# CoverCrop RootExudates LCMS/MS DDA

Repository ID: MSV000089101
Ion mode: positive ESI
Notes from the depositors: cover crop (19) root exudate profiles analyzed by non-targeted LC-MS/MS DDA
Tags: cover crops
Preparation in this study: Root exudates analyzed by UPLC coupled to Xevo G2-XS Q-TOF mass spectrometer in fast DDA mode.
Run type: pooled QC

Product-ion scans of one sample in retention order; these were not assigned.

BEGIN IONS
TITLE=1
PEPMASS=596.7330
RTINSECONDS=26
123.9414 2
139.9154 100
140.9134 3
141.9175 9
192.9984 2
224.8931 16
227.9151 2
240.8684 47
241.8707 2
249.9308 2
309.8866 3
325.8534 10
325.8676 2
395.0620 2
437.9232 6
496.1627 2
516.9076 2
550.8974 2
END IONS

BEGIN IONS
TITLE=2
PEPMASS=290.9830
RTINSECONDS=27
85.0777 7
109.0316 13
110.0619 6
112.0801 11
112.0862 23
113.9722 6
126.9891 8
127.0434 6
138.0482 24
138.0541 53
140.9171 6
142.0324 5
143.0121 13
152.0361 8
155.0194 18
155.1299 100
155.1358 36
156.0071 10
157.9718 6
159.9951 6
164.0399 7
168.9848 6
172.9933 5
173.0253 12
179.0707 7
179.0866 18
186.0639 7
188.0900 6
201.0176 7
201.1261 12
202.1238 12
214.1286 7
238.1200 7
255.1046 6
END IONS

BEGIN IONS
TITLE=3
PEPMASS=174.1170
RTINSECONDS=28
55.0555 2
59.0485 2
68.0524 2
70.0657 11
77.0389 3
79.0539 10
80.0530 4
81.0682 3
81.0737 4
82.0673 5
84.0802 2
92.0515 2
94.0628 2
94.0677 2
95.0724 2
96.0420 3
96.0855 10
98.0971 100
99.0996 6
100.0792 6
108.0876 3
110.0253 5
114.0873 4
114.0939 6
115.1058 2
116.1033 3
116.1120 6
121.0847 2
122.0939 3
128.0356 5
128.0751 3
130.0630 2
145.1438 2
147.0898 2
156.1374 6
156.1458 7
END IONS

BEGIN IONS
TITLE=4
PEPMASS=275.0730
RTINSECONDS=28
70.0625 5
70.0694 4
84.0824 4
92.0490 7
92.0576 4
94.0670 17
95.0647 6
109.0740 4
112.0763 4
112.0862 4
112.0925 6
116.0512 10
124.0745 4
130.1051 3
134.1044 8
136.0943 5
138.0540 100
138.0615 63
139.0565 9
139.0638 4
140.0797 4
143.0799 4
144.0397 8
150.0945 5
152.0672 5
160.1013 4
165.0692 4
173.0846 5
176.1108 4
197.1084 4
198.0739 5
212.1025 4
215.1238 4
257.0392 3
259.0697 6
260.1316 3
END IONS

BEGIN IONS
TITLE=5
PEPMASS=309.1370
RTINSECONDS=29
70.0669 11
92.0443 1
94.0665 1
110.0272 1
112.0869 13
112.0940 7
116.0654 1
116.0765 2
138.0556 100
139.0579 4
139.0646 1
148.0875 2
150.0630 1
172.1201 16
173.1159 1
173.1261 1
173.1410 1
194.0505 1
END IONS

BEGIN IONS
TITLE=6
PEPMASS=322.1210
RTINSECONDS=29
69.0392 3
71.0700 4
81.0462 3
84.0482 3
85.0314 4
99.1015 4
112.0843 7
112.1187 6
114.0573 6
114.0732 6
114.0948 41
114.1161 3
125.0207 8
125.0278 24
126.0287 4
127.0588 4
132.0686 3
136.0656 6
139.0603 6
139.0747 6
142.0850 6
143.0325 5
152.0723 4
158.0247 3
160.0975 100
161.0960 4
161.1050 8
175.9388 4
180.1041 9
189.0553 4
208.0992 3
220.1470 4
234.2020 4
246.0940 4
268.1563 3
306.1383 4
END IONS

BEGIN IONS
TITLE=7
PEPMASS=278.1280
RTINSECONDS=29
69.0382 2
77.0420 1
88.0771 1
94.0699 2
97.0674 4
98.1019 2
108.0833 2
112.0899 3
121.0921 2
124.1214 1
128.0805 1
138.0543 10
138.0644 3
139.0581 1
140.1040 1
140.1105 5
173.0576 3
176.1113 3
177.0323 2
182.1192 2
187.0963 2
201.0467 100
202.1158 1
204.1042 1
207.1457 1
214.1058 2
218.1198 1
219.1330 2
233.1693 4
242.1272 3
242.1399 4
242.1515 2
260.1503 4
260.1613 3
261.1514 3
262.1447 2
END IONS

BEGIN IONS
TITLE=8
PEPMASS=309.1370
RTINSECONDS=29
70.0636 9
70.0705 12
79.0523 1
84.0510 2
92.0457 1
95.0588 2
95.0659 1
98.0988 2
112.0868 13
112.0960 6
113.0921 2
122.1054 2
127.0495 2
127.0885 2
134.0680 1
136.0400 2
138.0550 100
138.1311 1
139.0592 5
142.1253 1
147.0431 2
150.1105 1
153.0333 1
158.1283 2
161.1180 2
168.0805 2
170.0736 1
172.1176 12
172.1283 4
174.0915 2
191.0537 1
192.1107 2
217.1586 2
219.0893 1
235.1674 1
253.1557 1
END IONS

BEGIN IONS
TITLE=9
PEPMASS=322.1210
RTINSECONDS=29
70.0672 5
83.0611 6
84.0816 8
97.0293 20
112.1197 5
114.0403 9
114.0575 10
114.0945 21
125.0222 100
125.0288 48
126.0300 10
127.0415 13
130.0784 5
133.0640 5
134.0635 5
138.0592 16
144.0986 5
147.0775 5
150.9843 7
160.0974 90
163.1276 7
174.0502 7
178.1284 6
186.1340 8
191.1208 5
192.0971 6
220.1108 18
235.1092 5
235.1467 6
242.1963 6
247.1451 8
262.1273 8
262.1616 9
279.1701 11
306.1242 11
306.1680 7
END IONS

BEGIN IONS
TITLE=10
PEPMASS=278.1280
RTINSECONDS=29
72.0454 2
98.1005 1
116.1060 1
128.0567 2
134.1008 1
138.0546 4
138.0640 2
138.0927 1
171.0438 3
173.0496 2
173.0579 2
174.0563 1
179.1183 1
180.0551 1
180.1023 2
201.0471 100
201.0678 1
206.1266 1
224.1227 1
233.1608 1
234.1665 1
237.1347 1
242.1396 4
260.1483 2
260.1574 1
278.1313 1
END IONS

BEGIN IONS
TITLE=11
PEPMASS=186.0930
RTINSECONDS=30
58.0669 15
65.0385 3
67.0550 4
70.0663 100
71.0726 4
79.0617 4
81.0621 3
81.0711 5
82.0656 4
85.0654 4
91.0532 3
92.0522 5
94.0628 5
95.0476 6
95.0518 4
95.0607 8
108.0687 7
108.0792 3
109.0746 6
109.0825 2
109.1033 4
112.0778 8
119.0602 4
120.0482 4
120.0905 4
121.0988 3
124.1285 5
125.0998 4
126.1242 7
127.0728 4
127.0790 3
137.0706 11
141.1475 3
144.0999 5
144.1083 10
154.0998 11
END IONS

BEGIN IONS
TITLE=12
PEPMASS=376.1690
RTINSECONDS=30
72.0496 1
85.0254 1
85.0332 1
96.0459 2
97.0308 4
108.0474 1
112.1109 2
112.1186 2
115.0370 1
115.0445 1
126.0795 1
139.0787 1
144.0688 5
178.1301 1
184.1407 1
192.1073 1
196.1369 2
214.1418 5
214.1506 7
214.1637 1
226.1457 17
227.1443 2
227.1548 2
233.8514 1
244.1551 100
245.0751 1
245.1546 5
245.1657 2
274.1705 3
274.1881 1
358.1867 2
366.9541 1
END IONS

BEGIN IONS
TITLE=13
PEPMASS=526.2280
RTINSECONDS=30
108.0783 5
133.0593 5
145.0641 6
163.0685 18
178.1271 6
195.0712 6
205.0741 9
214.1476 24
215.1588 7
226.1441 6
227.1450 7
232.1557 29
232.1634 14
234.1289 7
237.1521 6
244.1549 100
262.1705 30
304.1797 4
312.0555 6
317.1865 5
346.1918 5
358.1957 7
359.2000 6
376.1978 27
377.1998 16
378.2015 4
426.1979 5
427.2722 5
447.1508 6
490.2143 6
490.2302 6
491.2358 5
508.2404 76
509.2292 10
509.2519 10
526.2327 17
END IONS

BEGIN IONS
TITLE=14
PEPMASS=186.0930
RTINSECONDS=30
55.0535 3
58.0649 4
58.0720 3
67.0527 3
67.0599 5
68.0501 4
70.0658 100
72.0573 4
79.0594 3
85.0631 6
92.0485 6
92.0558 3
94.0651 6
95.0502 9
95.0586 9
95.0651 4
96.0518 4
108.0655 3
109.0982 3
109.1086 5
112.0768 7
116.0747 5
119.0634 3
120.0473 3
120.0607 3
124.1277 6
126.1289 5
126.1347 3
127.0768 5
127.0867 4
137.0686 13
141.1493 3
144.1045 23
145.1061 3
145.1146 5
154.0993 9
END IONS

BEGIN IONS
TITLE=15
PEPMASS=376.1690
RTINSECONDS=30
73.0250 1
73.0305 2
79.0516 1
85.0277 3
96.0517 2
97.0305 3
97.0490 2
99.0424 1
100.1116 1
111.0880 4
112.1090 3
112.1154 2
113.1208 1
114.0545 4
122.1048 1
127.0618 1
132.0614 1
144.0645 4
144.0764 2
159.0524 1
162.0796 1
172.1435 1
174.1494 1
178.1238 3
194.1151 1
214.1451 15
226.1425 17
227.1546 2
244.1554 100
245.0585 1
245.0687 1
245.1576 10
245.1717 5
252.1155 2
274.1712 2
274.9939 1
END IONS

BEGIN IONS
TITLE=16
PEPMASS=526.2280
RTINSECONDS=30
115.0394 5
145.0528 6
154.0550 5
200.1185 16
214.1381 29
226.1346 12
226.1451 6
227.1501 6
229.9459 6
232.1572 13
244.1576 89
245.1495 5
245.1618 9
262.1622 5
262.1727 9
283.0756 5
286.1848 5
349.0270 5
350.0882 6
356.2384 6
362.9361 9
365.0518 6
365.1088 5
365.1438 5
376.1948 11
376.2103 45
376.9841 5
377.0348 9
394.2189 13
409.1366 7
410.1506 5
416.2376 6
423.7846 8
490.2359 11
491.2153 9
508.2378 100
END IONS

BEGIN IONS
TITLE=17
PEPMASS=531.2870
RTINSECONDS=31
92.0490 9
127.0439 7
128.0429 7
138.0472 8
138.0569 56
139.0640 7
144.0662 7
154.1343 13
208.1224 7
226.1442 28
242.1215 9
244.1519 31
252.1406 12
262.1670 19
269.9845 12
270.1525 33
271.0843 7
275.0801 14
288.1452 19
288.1642 100
289.1570 13
292.8556 10
300.0859 8
306.0877 12
319.1725 15
324.1667 7
330.1797 21
344.9370 7
365.0377 7
372.1871 31
390.1947 44
391.2007 13
428.1979 11
447.2133 9
477.2725 28
513.3065 11
END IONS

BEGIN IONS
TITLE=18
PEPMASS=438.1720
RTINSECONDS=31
72.0507 9
86.0324 6
97.0265 6
100.1126 12
109.0340 6
141.0536 6
158.0461 15
176.0556 7
176.0675 16
203.1266 15
210.1017 6
214.0208 12
214.1409 12
226.1332 6
226.1509 27
241.9655 11
244.1543 24
245.1457 6
245.1573 6
251.0631 6
258.1314 100
258.1469 44
258.1786 9
270.1049 10
276.1358 13
276.1503 57
288.1565 11
315.1132 11
322.0899 10
330.9858 7
331.0226 18
336.9605 6
340.2165 8
403.1085 8
420.1844 98
421.1905 16
END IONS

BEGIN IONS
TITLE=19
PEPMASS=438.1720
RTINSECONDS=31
70.0654 5
100.1105 4
100.1191 11
125.0176 5
127.0419 11
151.0408 4
158.0421 6
158.0505 9
178.1311 6
184.0942 6
189.0817 12
206.9329 6
208.1015 6
240.1199 24
244.1423 5
244.1530 13
244.1640 18
247.0456 7
249.1476 4
250.0818 5
253.0309 5
258.1309 100
259.1212 5
272.0911 4
276.1459 66
291.9406 5
321.0591 7
321.0844 10
330.8974 5
351.0183 6
402.1921 19
403.1806 8
403.8988 6
420.1866 26
420.2092 15
421.1911 11
END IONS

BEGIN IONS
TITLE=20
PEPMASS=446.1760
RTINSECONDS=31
100.1102 11
100.1164 7
127.0808 3
139.9218 3
189.0508 3
193.1277 3
201.0177 2
205.0300 3
211.0312 3
215.9702 3
219.1081 2
221.0916 4
224.8981 3
245.0620 2
245.0727 3
245.1645 5
248.1250 3
255.1046 2
259.0356 3
266.1381 3
292.0161 3
305.0843 100
306.0867 15
306.0959 11
307.0396 3
322.0126 3
327.1787 3
345.1966 5
346.1118 3
347.0956 9
389.4526 2
394.0023 3
428.2185 3
END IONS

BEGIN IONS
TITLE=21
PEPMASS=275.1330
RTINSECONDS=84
55.0568 4
69.0435 3
83.0507 4
83.0921 5
84.0706 6
86.1015 7
102.0566 4
104.0212 4
104.1101 4
105.0064 4
105.0130 7
105.0278 4
110.9757 6
112.0917 4
112.1158 21
130.0974 6
132.0830 4
134.0565 4
135.0325 4
135.1088 4
139.0090 5
140.1047 4
146.0459 9
146.0603 5
148.0436 4
164.0587 100
164.1056 8
166.0508 4
166.0719 5
194.0932 5
214.0384 4
220.1481 4
230.1353 4
230.1446 4
258.1342 4
265.8087 4
END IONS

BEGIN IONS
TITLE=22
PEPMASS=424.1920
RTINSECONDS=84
83.0839 4
112.1127 3
112.1219 6
144.0670 8
146.9549 3
155.1008 7
162.0907 4
170.9698 7
177.0663 5
178.1306 7
182.1175 8
187.0209 6
209.0860 5
213.0075 3
226.1478 13
227.1422 3
231.0198 4
232.0229 8
232.0357 5
238.0416 3
244.1541 100
244.1670 20
245.1580 9
248.0493 3
259.0160 3
262.1678 9
273.1418 4
274.9872 3
292.0275 4
330.0155 3
341.0782 4
365.1231 4
378.9526 4
388.2022 8
388.2257 4
406.2097 55
END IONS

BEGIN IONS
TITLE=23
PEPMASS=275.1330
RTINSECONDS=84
70.0639 5
83.0579 7
83.0924 11
104.0253 12
105.0120 5
106.0166 7
110.0760 6
110.9868 5
112.1062 5
112.1133 14
113.1172 5
115.0042 10
116.1114 5
119.0449 12
122.0340 5
127.0371 5
127.0763 5
128.0850 6
130.0238 7
137.0500 6
140.0304 5
146.0530 27
147.0315 6
148.0942 5
152.9828 5
157.1163 5
164.0588 100
164.0676 48
165.0635 14
166.0579 6
179.1396 5
190.0510 5
258.1304 9
258.1385 9
END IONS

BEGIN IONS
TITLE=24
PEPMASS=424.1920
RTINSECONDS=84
100.1192 8
126.0566 2
144.0742 4
152.0619 3
154.1247 2
161.0823 6
163.9261 2
178.1221 3
188.0261 2
208.1371 4
214.9889 2
226.1438 4
226.1564 11
231.0013 3
231.0200 7
238.0591 2
244.1564 100
244.1828 8
245.1608 11
261.0973 3
262.0989 2
263.1812 3
288.2654 3
298.1294 3
316.1724 3
337.0020 2
370.2008 4
381.0351 3
388.2178 2
389.1978 4
406.2026 18
406.2230 10
407.1230 3
407.2088 11
407.2319 2
424.1955 2
END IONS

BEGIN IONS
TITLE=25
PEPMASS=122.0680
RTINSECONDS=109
53.0366 7
62.9825 6
66.0526 12
77.0421 35
78.0281 5
79.0531 35
79.0613 7
80.0527 9
91.0552 5
92.0602 5
95.0672 7
105.0721 5
106.0671 100
107.0673 11
107.0736 17
107.0821 13
108.0642 5
120.0787 11
END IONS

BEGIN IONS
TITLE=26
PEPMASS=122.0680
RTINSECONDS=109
62.9869 12
65.9619 13
66.0450 15
67.0565 17
77.0393 59
77.0534 13
79.0480 14
79.0572 100
79.0632 23
80.0550 12
95.0602 16
106.0608 24
106.0682 70
107.0717 56
108.0781 14
120.0820 28
122.0687 27
END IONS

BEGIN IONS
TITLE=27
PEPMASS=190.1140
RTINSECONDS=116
70.0739 27
72.0484 7
79.0565 6
82.0236 5
84.9533 4
84.9584 13
94.0637 6
104.9567 5
110.0983 33
123.1048 7
128.0556 6
128.1059 100
128.1173 24
129.1127 5
142.1226 6
144.0542 6
144.0867 5
145.0725 10
149.0663 5
149.0771 6
162.0930 16
172.0661 12
172.1149 5
176.0909 5
END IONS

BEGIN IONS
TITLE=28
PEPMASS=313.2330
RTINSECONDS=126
81.0678 5
83.0903 26
84.0450 8
102.0568 5
105.0374 6
114.1280 100
114.1357 30
115.1279 6
116.9056 6
122.0633 8
135.0867 9
140.9644 5
141.0677 9
145.0733 5
148.0405 6
148.1003 6
151.0906 6
158.0888 7
159.0932 5
167.0922 7
169.0981 8
170.0862 5
174.1455 5
193.1020 5
231.0513 9
231.0997 7
231.1655 14
236.0956 5
238.1028 7
239.9271 6
246.0144 6
268.1786 9
269.0911 10
271.2134 8
272.0869 6
301.2433 11
END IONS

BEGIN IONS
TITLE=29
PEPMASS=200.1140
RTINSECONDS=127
72.9438 4
78.0553 11
79.0571 18
80.0529 5
84.0668 6
96.0256 5
96.9573 4
97.9479 7
98.0973 42
98.1056 26
99.0961 5
100.0588 13
108.0754 4
108.0882 4
112.0616 6
112.0776 6
114.0751 37
116.9249 5
117.9364 20
123.0226 6
126.0740 5
140.0830 28
140.0930 11
141.0982 11
142.0994 70
142.1072 100
143.1130 6
156.1227 7
156.1355 4
156.1435 6
159.1022 4
167.1161 4
173.0675 5
174.0889 7
182.1307 63
182.1428 12
END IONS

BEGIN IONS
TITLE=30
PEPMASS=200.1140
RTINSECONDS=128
70.0466 2
72.9380 2
77.0433 2
81.0695 5
83.0601 4
84.0667 4
89.9408 2
96.0759 3
97.0599 2
98.0956 28
100.0551 6
100.0615 2
110.0729 2
110.1019 2
113.9660 2
114.0729 7
114.9658 2
116.9345 2
117.9665 2
118.0520 4
124.0987 10
125.0959 2
126.0722 2
129.0601 2
140.0808 5
140.0894 12
141.1030 7
142.1036 100
143.1007 2
143.1086 2
143.1142 2
182.1370 49
183.0345 3
183.0904 3
183.1270 2
183.1415 9
END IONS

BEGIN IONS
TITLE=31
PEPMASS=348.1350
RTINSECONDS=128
70.0695 15
84.0839 6
96.0456 6
98.0645 19
109.0294 6
116.0522 6
118.0855 6
126.0530 48
126.0622 22
127.0539 6
141.0170 6
143.0130 15
144.0613 10
144.1001 11
145.0399 6
145.0454 6
162.0736 26
165.0130 6
168.0723 6
186.0825 11
186.1462 6
187.0330 7
206.0842 7
208.1336 23
220.8816 7
227.9992 7
243.0688 6
244.1601 15
248.0780 6
261.0699 9
266.0928 7
286.1604 21
286.1747 7
287.1096 9
302.0600 9
330.1591 100
END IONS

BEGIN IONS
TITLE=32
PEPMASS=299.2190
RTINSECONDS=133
70.0674 2
73.0716 3
81.0652 2
83.0868 26
87.0488 2
95.0113 2
100.1121 100
101.1149 5
110.0670 2
112.1100 2
114.0735 3
116.1031 4
120.0804 2
125.0700 2
127.0378 7
139.0824 2
140.1454 2
141.0552 2
142.0995 3
142.1081 10
149.0581 2
182.1287 8
182.1378 9
182.1436 3
183.1461 3
196.0884 3
200.1464 54
201.1541 5
213.0046 3
217.9720 4
238.0892 3
251.0687 2
254.1439 3
264.1807 3
281.1699 3
299.2218 2
END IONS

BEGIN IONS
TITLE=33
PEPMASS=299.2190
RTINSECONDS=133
83.0851 26
100.1131 100
101.1181 6
103.0611 3
109.0403 3
112.1093 2
113.1241 2
125.0811 2
126.0562 2
128.0100 2
132.0815 3
132.0904 3
136.0782 2
140.0883 2
140.9909 2
141.0611 7
142.0997 7
142.1103 9
150.0586 3
153.0692 2
168.0268 2
169.9826 2
170.0624 2
175.1014 2
182.1374 22
182.1473 4
183.1340 3
184.0706 4
185.0939 2
200.1479 52
201.1524 5
213.0122 2
235.0402 2
257.1312 2
282.0807 2
282.1938 2
END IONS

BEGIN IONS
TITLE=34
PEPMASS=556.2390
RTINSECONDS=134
112.1121 4
115.0364 3
178.1165 2
178.1230 6
190.1249 2
214.1501 2
226.1452 11
226.1545 5
232.1519 2
244.1539 56
245.1544 2
262.1654 11
262.1742 5
263.1696 3
340.1802 2
341.0608 2
358.1676 2
370.1897 7
371.1948 3
376.1993 12
388.1822 2
388.1968 2
394.2080 3
398.3039 3
406.2106 18
407.2078 3
424.2241 3
425.2214 2
456.1651 2
502.2250 3
520.2265 2
521.2420 3
538.2502 100
539.2492 10
539.2745 3
556.2403 8
END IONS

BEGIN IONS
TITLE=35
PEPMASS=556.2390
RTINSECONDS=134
85.0297 3
112.1099 2
178.1342 2
190.1310 3
196.1324 2
226.1441 28
226.1585 5
228.1522 3
228.1654 2
232.1538 4
241.2126 3
244.1527 87
245.1606 4
262.1652 12
311.0696 3
358.1773 3
358.1904 3
359.1915 4
370.1825 3
376.1948 2
376.2087 7
388.1811 2
388.1968 7
388.2148 2
394.2023 3
406.2010 17
406.2226 16
407.2155 7
424.2122 6
431.7731 2
450.2121 3
479.1558 2
520.2317 3
520.2505 3
538.2493 100
539.2541 37
END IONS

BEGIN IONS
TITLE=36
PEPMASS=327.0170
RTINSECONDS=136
70.0655 4
95.0646 4
98.0909 4
112.0853 4
123.0479 7
127.1240 11
128.1466 100
129.1036 8
129.1481 9
132.0807 4
133.9779 6
140.0432 4
140.9881 4
141.0511 4
144.0841 6
148.0730 4
150.0918 4
152.0376 5
153.0218 6
158.9760 5
167.0082 5
169.0636 4
179.0047 4
180.0228 5
180.8714 5
185.0948 5
200.0982 5
228.1850 5
229.0384 4
241.0150 9
265.0651 6
270.9880 4
272.0871 4
282.0485 6
292.1843 5
310.1563 9
END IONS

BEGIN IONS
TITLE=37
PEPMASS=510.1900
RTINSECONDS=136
112.1142 2
118.0861 19
149.0260 4
155.0955 2
165.0612 3
167.0951 4
175.0487 2
186.1319 2
205.0241 2
223.1296 2
229.1553 2
232.1593 8
238.9926 2
242.0641 2
245.0626 3
246.1238 3
246.1543 2
266.0721 2
281.1633 2
289.1151 2
293.0251 2
307.0113 2
311.0747 100
311.0944 15
312.0750 13
323.0253 2
331.0373 2
339.0091 2
340.9887 3
344.0750 2
346.9495 2
361.1534 3
368.8070 2
381.6959 2
433.1981 2
454.1002 8
END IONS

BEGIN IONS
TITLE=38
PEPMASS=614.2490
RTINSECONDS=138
118.0629 6
118.0826 8
119.0821 6
126.0531 5
145.0506 19
178.0626 6
178.1232 9
219.1448 12
226.1567 11
244.1454 38
244.1609 28
245.1527 16
246.1569 8
262.1620 8
262.1742 7
278.0158 12
371.2109 23
388.2158 8
389.2134 6
401.0574 6
406.2093 100
407.2094 12
416.2325 10
424.2161 66
424.2397 13
425.1025 6
425.2004 7
425.2192 18
461.1744 6
462.2810 6
519.7423 10
561.2576 6
568.1420 8
569.1462 15
573.7202 6
596.2601 12
END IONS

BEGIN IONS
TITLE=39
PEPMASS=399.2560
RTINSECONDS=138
70.0695 7
129.1074 4
138.0861 10
147.1245 6
152.0858 4
154.0814 4
155.0904 4
157.0208 6
163.0051 5
173.0959 8
174.0769 4
177.1075 4
182.1313 26
182.1397 13
184.0604 4
185.1000 7
200.1432 100
200.1700 5
201.1531 10
206.1022 4
206.1199 6
209.0900 5
211.0831 6
222.0601 5
228.0891 4
250.1066 6
254.0516 4
257.0715 7
265.0977 6
289.0929 5
311.8149 4
311.8311 6
340.1518 4
340.1773 8
341.1670 5
349.1826 4
END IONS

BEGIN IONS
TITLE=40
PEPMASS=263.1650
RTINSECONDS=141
72.0464 8
97.0821 10
98.0975 56
99.1012 7
107.0750 8
110.0713 9
114.0917 27
115.0958 7
116.1028 13
116.1109 21
121.0818 11
126.0564 9
127.0503 9
127.0777 11
128.0509 8
130.0853 67
130.1186 13
132.0982 9
136.0928 7
138.0566 13
149.1109 10
156.1371 56
160.0831 8
164.0608 11
166.0880 11
166.9712 8
174.1494 56
175.1569 12
181.0621 20
182.0483 13
190.0510 13
201.0222 22
204.1095 12
222.1261 100
222.1400 29
245.1662 13
END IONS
